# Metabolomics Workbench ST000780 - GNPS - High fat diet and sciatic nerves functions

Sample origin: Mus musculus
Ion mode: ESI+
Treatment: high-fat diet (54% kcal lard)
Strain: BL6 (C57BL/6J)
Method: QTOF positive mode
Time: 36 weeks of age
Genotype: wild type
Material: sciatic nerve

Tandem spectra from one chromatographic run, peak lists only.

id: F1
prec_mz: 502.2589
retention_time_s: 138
mz: [136.9294, 161.9627, 175.9576, 291.2251, 379.2597, 441.2060, 441.9772, 459.1913, 459.2122, 459.2413]
intensity: [5, 4, 3, 4, 4, 100, 2, 3, 25, 5]

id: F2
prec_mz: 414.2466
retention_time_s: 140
mz: [100.1142, 158.0128, 232.9850, 293.0085, 295.1956, 313.2037, 354.2311, 355.1033, 355.2825, 373.3010]
intensity: [9, 7, 18, 21, 100, 30, 52, 8, 7, 8]

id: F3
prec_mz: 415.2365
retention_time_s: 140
mz: [232.9829, 294.2512, 295.1950, 296.1967, 303.0853, 313.2037, 355.2191]
intensity: [2, 3, 100, 3, 5, 12, 30]

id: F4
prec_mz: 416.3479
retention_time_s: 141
mz: [59.0630, 222.1581, 295.1911, 296.1976, 355.2132, 356.2180, 399.2459, 399.3123, 399.3327, 416.3476]
intensity: [65, 8, 35, 100, 11, 20, 10, 9, 20, 84]

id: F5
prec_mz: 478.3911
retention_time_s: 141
mz: [58.0668, 67.0582, 83.0883, 85.0276, 100.1126, 195.0338, 196.0462, 298.1996, 344.2004, 478.3882]
intensity: [3, 3, 7, 3, 87, 5, 5, 5, 5, 100]

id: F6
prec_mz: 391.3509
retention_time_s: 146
mz: [59.0627, 113.1340, 116.9633, 149.0226, 167.0331, 177.0840, 195.0368, 283.1499, 373.0629, 391.3549]
intensity: [24, 6, 7, 100, 12, 11, 12, 14, 9, 20]

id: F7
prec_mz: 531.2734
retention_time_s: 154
mz: [119.0866, 133.0650, 279.0916, 335.1658, 337.1297, 342.3010, 390.9660, 471.2837, 472.3101, 531.2670]
intensity: [38, 11, 8, 9, 16, 19, 10, 13, 32, 100]

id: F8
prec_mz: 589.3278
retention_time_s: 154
mz: [59.0627, 395.0701, 459.3018, 485.2480, 526.2871, 529.2154, 529.2292, 530.2160, 531.2181, 589.3288]
intensity: [8, 16, 17, 14, 24, 13, 12, 8, 8, 100]

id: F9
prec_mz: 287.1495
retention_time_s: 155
mz: [59.0628, 106.9616, 113.0580, 113.0673, 116.9753, 127.1130, 132.0789, 152.9570, 252.2050, 252.2341]
intensity: [85, 65, 33, 67, 34, 53, 18, 58, 50, 100]

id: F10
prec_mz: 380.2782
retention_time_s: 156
mz: [81.0173, 193.1472, 222.1427, 238.1452, 251.0439, 281.0989, 321.2101, 363.2716, 363.3060, 380.2803]
intensity: [12, 56, 60, 22, 18, 21, 100, 34, 17, 25]

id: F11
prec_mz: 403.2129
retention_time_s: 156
mz: [57.0717, 194.9220, 195.0425, 200.1699, 357.2898, 403.2119]
intensity: [2, 9, 6, 8, 5, 100]

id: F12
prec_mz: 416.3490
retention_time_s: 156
mz: [59.0629, 199.0737, 283.2574, 399.2407, 399.2575, 399.3277, 416.3474]
intensity: [76, 8, 7, 6, 12, 17, 100]

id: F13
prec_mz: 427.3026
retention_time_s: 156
mz: [85.0303, 100.1109, 101.1155, 217.0162, 232.9769, 324.3211, 324.9124, 327.3030, 427.2988]
intensity: [5, 3, 3, 6, 2, 8, 2, 4, 100]

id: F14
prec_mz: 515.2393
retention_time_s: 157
mz: [101.1169, 116.9677, 146.8653, 148.8861, 232.9816, 321.2000, 411.2119, 515.2338]
intensity: [7, 5, 5, 8, 28, 24, 38, 100]

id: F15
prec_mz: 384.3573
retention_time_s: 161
mz: [59.0623, 88.0800, 100.1134, 149.0225, 175.1329, 288.9204, 288.9377, 349.0266, 367.2062, 367.3558]
intensity: [100, 8, 6, 5, 4, 5, 8, 5, 4, 7]

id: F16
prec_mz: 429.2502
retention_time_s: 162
mz: [85.0300, 86.0317, 144.0990, 295.1934, 309.2104, 369.2225, 369.2423, 369.2981, 370.3030, 429.2565]
intensity: [32, 12, 9, 100, 21, 9, 18, 11, 38, 63]

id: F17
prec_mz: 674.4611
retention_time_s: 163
mz: [267.1234, 323.1855, 415.1756, 433.1877, 471.2391, 489.2496, 527.3000, 545.3069, 601.3744, 674.4613]
intensity: [30, 36, 23, 23, 29, 30, 45, 70, 30, 100]

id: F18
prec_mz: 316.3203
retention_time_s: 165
mz: [70.0663, 98.9745, 245.2256, 256.9665, 257.2457, 263.2318, 281.2153, 281.2486, 299.2591, 316.3214]
intensity: [7, 6, 4, 10, 6, 6, 5, 14, 10, 100]

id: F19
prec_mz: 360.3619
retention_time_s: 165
mz: [58.0693, 91.0562, 105.0338, 163.0758, 195.0251, 255.9668, 268.3009, 343.1595, 343.2404, 360.3602]
intensity: [1, 5, 3, 14, 1, 1, 13, 5, 1, 100]

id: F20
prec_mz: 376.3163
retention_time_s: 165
mz: [97.1027, 256.9635, 256.9873, 267.2720, 285.2864, 316.0060, 341.2183, 341.3057, 359.3155, 376.3171]
intensity: [2, 13, 1, 7, 2, 2, 4, 16, 7, 100]

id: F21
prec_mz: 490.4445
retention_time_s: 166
mz: [100.1114, 295.1944, 296.1959, 314.2039, 352.2311, 369.2214, 370.2329, 429.2480, 430.2560, 490.4495]
intensity: [9, 24, 46, 3, 4, 3, 17, 14, 100, 29]

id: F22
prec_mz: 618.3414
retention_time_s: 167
mz: [88.0763, 119.0845, 133.0631, 263.1306, 397.1950, 411.1848, 531.2714, 558.2664, 601.4193, 618.3343]
intensity: [7, 17, 3, 8, 12, 6, 100, 7, 7, 69]

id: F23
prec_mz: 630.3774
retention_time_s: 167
mz: [100.1128, 119.0845, 133.0649, 237.1515, 263.1239, 397.1975, 411.1864, 531.2757, 570.2850, 630.3761]
intensity: [10, 16, 5, 2, 6, 7, 4, 59, 3, 100]

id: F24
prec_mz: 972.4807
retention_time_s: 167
mz: [525.1877, 581.2446, 637.3040, 654.3298, 972.4831]
intensity: [5, 20, 100, 19, 17]

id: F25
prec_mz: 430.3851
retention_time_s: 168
mz: [55.0571, 100.1133, 295.1938, 296.1973, 311.2931, 313.2029, 314.2113, 369.2274, 370.2378, 430.3860]
intensity: [3, 54, 34, 100, 3, 6, 19, 3, 21, 31]

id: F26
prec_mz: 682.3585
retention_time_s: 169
mz: [350.7589, 351.2617, 351.7552, 352.2664, 516.3953, 516.8925, 525.1798, 581.2455, 637.3119, 682.3541]
intensity: [15, 8, 6, 6, 7, 10, 9, 9, 32, 100]

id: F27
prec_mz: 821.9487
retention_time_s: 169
mz: [353.2657, 491.3822, 581.2260, 637.2722, 637.3108, 654.3221, 656.8010, 659.2857, 804.0891, 821.9460]
intensity: [33, 3, 4, 8, 55, 16, 8, 100, 7, 20]

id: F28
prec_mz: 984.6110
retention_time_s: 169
mz: [581.2432, 637.3024, 654.3286, 984.6069]
intensity: [10, 100, 49, 4]

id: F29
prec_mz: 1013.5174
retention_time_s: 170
mz: [352.2619, 352.7693, 353.2633, 517.4108, 659.2719, 683.2451, 683.5323, 683.5492, 736.3828, 953.3683]
intensity: [11, 15, 100, 14, 31, 11, 11, 24, 6, 19]

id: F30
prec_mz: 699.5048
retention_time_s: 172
mz: [295.1948, 313.2066, 351.2218, 369.2362, 387.2426, 405.2549, 461.2745, 607.4618, 625.4720, 699.5087]
intensity: [42, 5, 2, 25, 25, 2, 4, 29, 37, 100]

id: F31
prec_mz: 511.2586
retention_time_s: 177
mz: [142.9400, 184.0742, 306.8810, 353.2701, 377.1924, 390.9739, 449.2442, 450.2413, 450.9994, 451.2348]
intensity: [12, 18, 6, 10, 17, 100, 7, 20, 8, 89]

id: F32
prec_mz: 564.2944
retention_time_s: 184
mz: [161.9609, 443.2231, 461.2306, 504.2747, 522.2895, 547.3400, 564.2977]
intensity: [4, 68, 9, 100, 2, 2, 41]

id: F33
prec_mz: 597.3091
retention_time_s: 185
mz: [59.0626, 195.0385, 499.3410, 510.2736, 512.3136, 535.2075, 537.2216, 537.3123, 539.4172, 597.3083]
intensity: [22, 2, 2, 3, 5, 3, 3, 3, 2, 100]

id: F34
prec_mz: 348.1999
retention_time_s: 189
mz: [113.0596, 239.2373, 257.2435, 276.8952, 294.9161, 313.2740, 331.0097, 331.1740, 331.2466, 331.2862]
intensity: [67, 46, 12, 23, 22, 100, 19, 11, 13, 51]

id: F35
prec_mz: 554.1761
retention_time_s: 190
mz: [207.0299, 223.0639, 267.0016, 281.0516, 297.0828, 341.0177, 355.0711, 371.1026, 537.1447, 554.1777]
intensity: [13, 26, 24, 23, 8, 6, 72, 100, 9, 30]

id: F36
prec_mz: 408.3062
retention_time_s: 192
mz: [81.0202, 94.0275, 206.1512, 221.1749, 250.1788, 266.1729, 362.3029, 391.2896, 406.2912, 408.3102]
intensity: [15, 9, 11, 60, 100, 30, 20, 9, 21, 83]

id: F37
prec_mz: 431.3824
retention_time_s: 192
mz: [116.9677, 134.9800, 195.0370, 209.1721, 237.0836, 244.1906, 312.2984, 321.2075, 339.2303, 431.3844]
intensity: [25, 6, 73, 5, 100, 12, 4, 17, 6, 28]

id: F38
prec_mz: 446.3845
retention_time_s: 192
mz: [59.0633, 60.0666, 100.1149, 385.9954, 446.3877]
intensity: [56, 11, 2, 6, 100]

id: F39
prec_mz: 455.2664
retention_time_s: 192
mz: [59.0611, 321.2094, 322.3354, 334.9793, 339.2273, 394.9698, 395.2429, 397.3228]
intensity: [3, 100, 2, 2, 11, 3, 7, 4]

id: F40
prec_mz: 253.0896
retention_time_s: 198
mz: [59.0625, 88.9380, 114.9524, 116.9679, 134.9798, 152.9904, 195.0359, 253.0902]
intensity: [44, 4, 3, 77, 5, 2, 100, 13]

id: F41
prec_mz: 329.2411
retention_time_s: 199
mz: [57.0736, 59.0639, 62.0637, 174.9882, 195.0435, 311.1984, 311.3116, 312.2973, 329.2414]
intensity: [7, 6, 5, 8, 8, 18, 3, 13, 100]

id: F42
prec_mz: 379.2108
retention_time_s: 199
mz: [100.1102, 121.0305, 149.0217, 154.9349, 214.9531, 217.0143, 258.9602, 279.0983, 280.1017, 379.2093]
intensity: [10, 10, 49, 11, 21, 45, 14, 15, 100, 17]

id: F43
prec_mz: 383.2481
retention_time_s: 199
mz: [247.2499, 309.2053, 309.2178, 323.2260, 324.2213, 341.2319, 383.2510]
intensity: [4, 5, 4, 100, 4, 11, 36]

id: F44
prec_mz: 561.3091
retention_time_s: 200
mz: [195.0363, 217.0169, 367.2178, 367.2796, 561.3112]
intensity: [3, 100, 4, 12, 25]

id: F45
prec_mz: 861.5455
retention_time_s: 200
mz: [232.9822, 325.0232, 503.2387, 517.2377, 517.2597, 535.3013, 577.2697, 676.6375, 801.5698, 861.5416]
intensity: [17, 17, 46, 27, 48, 9, 100, 8, 8, 78]

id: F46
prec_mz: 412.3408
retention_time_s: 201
mz: [83.0853, 100.1133, 217.0184, 218.0198, 232.9841, 293.0064, 352.0381, 352.3051, 395.3939, 412.3464]
intensity: [8, 100, 37, 36, 50, 47, 25, 18, 10, 21]

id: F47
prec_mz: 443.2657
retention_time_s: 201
mz: [309.2095, 323.2260, 327.2178, 339.0073, 341.2369, 383.2471, 383.2796, 401.2179, 443.2671]
intensity: [75, 100, 12, 6, 16, 41, 3, 4, 83]

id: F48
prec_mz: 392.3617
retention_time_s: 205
mz: [59.0632, 113.0611, 149.0227, 150.0236, 204.1941, 205.1991, 234.2037, 250.1968, 271.9366, 392.3602]
intensity: [100, 38, 65, 24, 15, 10, 42, 21, 21, 51]

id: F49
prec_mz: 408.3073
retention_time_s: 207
mz: [81.0199, 149.0228, 164.1046, 220.1662, 221.1756, 250.1770, 266.1696, 362.3033, 391.3436, 408.3080]
intensity: [16, 19, 12, 12, 90, 100, 34, 28, 11, 64]

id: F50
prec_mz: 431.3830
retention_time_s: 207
mz: [116.9676, 134.9772, 152.9855, 195.0365, 237.0838, 413.3204, 431.3788]
intensity: [25, 7, 3, 76, 100, 3, 16]

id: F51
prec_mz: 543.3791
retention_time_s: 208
mz: [149.0735, 149.0851, 226.0002, 261.1256, 336.2948, 336.3080, 413.3234, 508.3204, 525.3687, 543.3789]
intensity: [7, 8, 5, 17, 22, 4, 100, 5, 55, 46]

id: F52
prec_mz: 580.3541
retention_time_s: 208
mz: [116.9702, 195.0358, 580.3474]
intensity: [12, 100, 25]

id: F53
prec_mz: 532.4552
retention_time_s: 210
mz: [100.1129, 121.1017, 195.0328, 369.3468, 435.3526, 435.3775, 471.2846, 472.2148, 489.2959, 515.3502]
intensity: [39, 5, 6, 15, 16, 15, 13, 21, 100, 18]

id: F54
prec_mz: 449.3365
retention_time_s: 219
mz: [59.0621, 195.0346, 255.0037, 342.3041, 387.2916, 388.9728, 414.3294, 431.0214, 432.3419, 449.3422]
intensity: [84, 21, 19, 18, 19, 15, 51, 15, 20, 100]

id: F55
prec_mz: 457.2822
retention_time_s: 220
mz: [232.9799, 314.9830, 323.2254, 324.2318, 341.2355, 396.9839, 397.2603, 457.2824]
intensity: [4, 2, 100, 2, 10, 5, 16, 88]

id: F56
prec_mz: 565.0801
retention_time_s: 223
mz: [116.9686, 192.9005, 195.0338, 268.9546, 310.9841, 329.0065, 329.0200, 338.2058, 371.0533, 371.0801]
intensity: [3, 2, 35, 7, 6, 17, 3, 3, 100, 3]

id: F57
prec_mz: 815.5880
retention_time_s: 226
mz: [323.2252, 341.2361, 397.2615, 415.2719, 457.2828, 663.5219, 681.5345, 755.5681, 815.5903]
intensity: [26, 4, 10, 7, 100, 11, 10, 42, 94]

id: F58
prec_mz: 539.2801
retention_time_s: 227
mz: [180.9913, 213.0066, 405.2039, 405.2269, 405.2498, 423.2545, 429.2774, 443.2943, 479.2650, 539.2844]
intensity: [3, 2, 3, 12, 4, 8, 2, 2, 100, 31]

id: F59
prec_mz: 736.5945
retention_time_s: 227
mz: [341.3036, 342.3088, 343.3121, 359.3144, 360.3186, 361.3209, 377.3452, 378.2889, 378.3471, 557.4428]
intensity: [33, 48, 27, 47, 69, 42, 37, 100, 26, 100]

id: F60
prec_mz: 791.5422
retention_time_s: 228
mz: [323.2256, 341.2334, 397.2637, 415.2740, 433.2390, 606.5515, 663.5211, 681.5303, 755.5707, 791.5446]
intensity: [20, 3, 10, 9, 7, 5, 14, 16, 28, 100]
